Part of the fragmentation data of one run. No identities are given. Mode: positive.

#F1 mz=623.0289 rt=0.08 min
623.0260 [100]
540.0092 [80]
351.9602 [33]
393.9663 [17]

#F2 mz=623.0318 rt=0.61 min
623.0272 [100]
540.0038 [47]
558.0116 [25]
475.9940 [21]
351.9537 [18]
393.9679 [16]

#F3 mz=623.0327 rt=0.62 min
623.0297 [100]
539.9999 [59]
477.9873 [27]

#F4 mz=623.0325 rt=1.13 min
540.0043 [100]
623.0290 [92]
477.9927 [57]
455.9918 [43]
393.9809 [36]
475.9929 [28]
558.0170 [28]
351.9599 [22]
559.0286 [21]
386.9062 [18]
186.9625 [18]
541.0009 [17]
291.9457 [17]
125.9969 [16]
478.9736 [16]
602.0215 [14]
263.8940 [14]
453.9574 [12]

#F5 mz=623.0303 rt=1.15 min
623.0344 [100]
540.0092 [87]
558.0146 [31]
477.9880 [27]
393.9738 [19]
455.9899 [17]
415.9735 [17]
289.9398 [16]
391.9743 [15]
255.0920 [13]
297.0040 [12]
478.9969 [12]
475.9868 [12]
522.9694 [11]
333.2132 [11]
440.0430 [10]
436.3498 [10]
433.9846 [9]

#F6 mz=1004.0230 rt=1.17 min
943.9911 [100]
944.9960 [23]
637.9915 [12]
816.7578 [10]
157.0856 [10]
644.9995 [8]
232.1009 [8]
852.6693 [8]
148.9633 [7]
830.6592 [7]
846.7730 [7]
803.1022 [6]
757.0941 [6]
921.9929 [5]

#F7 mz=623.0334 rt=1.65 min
623.0363 [100]
540.0084 [64]
558.0178 [16]
393.9737 [14]
477.9966 [14]
274.9279 [11]
300.8404 [11]
300.9379 [10]
471.8801 [10]
254.0734 [10]
411.9734 [10]
560.0269 [10]
413.9784 [9]
140.0681 [9]
289.9456 [9]
434.9710 [8]
559.0338 [8]
373.9571 [8]

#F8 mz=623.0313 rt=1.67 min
623.0324 [100]
540.0045 [56]
558.0222 [24]
413.9808 [18]
478.0229 [17]
541.0062 [16]
478.0008 [14]
289.0649 [13]
393.9731 [12]
404.3043 [12]
498.9488 [11]
328.9727 [11]
620.4585 [11]
188.0048 [10]
349.9166 [10]
145.9965 [9]
458.8229 [9]
272.0068 [9]

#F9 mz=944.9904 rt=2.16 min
944.9944 [100]
447.1511 [54]
692.7333 [27]
735.8986 [26]
906.6369 [25]
790.8112 [22]
634.7468 [19]
596.8132 [19]
442.8822 [18]
580.8541 [18]
255.1302 [17]

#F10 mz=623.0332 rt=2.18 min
623.0327 [100]
540.0043 [99]
475.9973 [64]
558.0161 [56]
477.9869 [32]
455.9818 [23]
329.9603 [22]
318.8322 [17]
478.9926 [16]
480.9753 [16]
424.9783 [16]
540.9960 [15]
393.9630 [15]
250.9088 [15]
333.9239 [15]
506.9921 [14]
336.9465 [14]
494.0096 [14]

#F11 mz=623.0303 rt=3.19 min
540.0064 [100]
623.0366 [83]
541.0070 [35]
415.9687 [20]
477.9985 [19]
541.9191 [19]
351.9507 [19]
530.9573 [18]
349.9675 [17]
558.0182 [16]
479.0381 [16]
433.1509 [15]
527.0502 [15]
393.9630 [15]
496.7932 [14]
351.9779 [13]
395.9688 [13]
294.8284 [13]

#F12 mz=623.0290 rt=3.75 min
623.0305 [100]
540.0051 [94]
558.0076 [48]
415.9671 [46]
540.9956 [41]
393.9685 [32]
423.7898 [28]
480.0184 [26]
325.0180 [25]
422.8816 [24]
228.1408 [24]
477.9966 [23]
503.0927 [22]
334.9516 [21]
458.9176 [21]
413.9682 [20]
376.8809 [20]
223.1350 [20]

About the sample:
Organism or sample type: Homo sapiens
MS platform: maXis
This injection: a blank or control run
Study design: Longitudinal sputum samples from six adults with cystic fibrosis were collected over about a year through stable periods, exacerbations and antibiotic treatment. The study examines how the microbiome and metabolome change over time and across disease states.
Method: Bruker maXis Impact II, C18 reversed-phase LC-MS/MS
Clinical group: cystic fibrosis
Material: sputum
Extract: ethyl acetate and methanol
Dataset: Longitudinal CF Sputum Samples
Keywords: Cystic Fibrosis
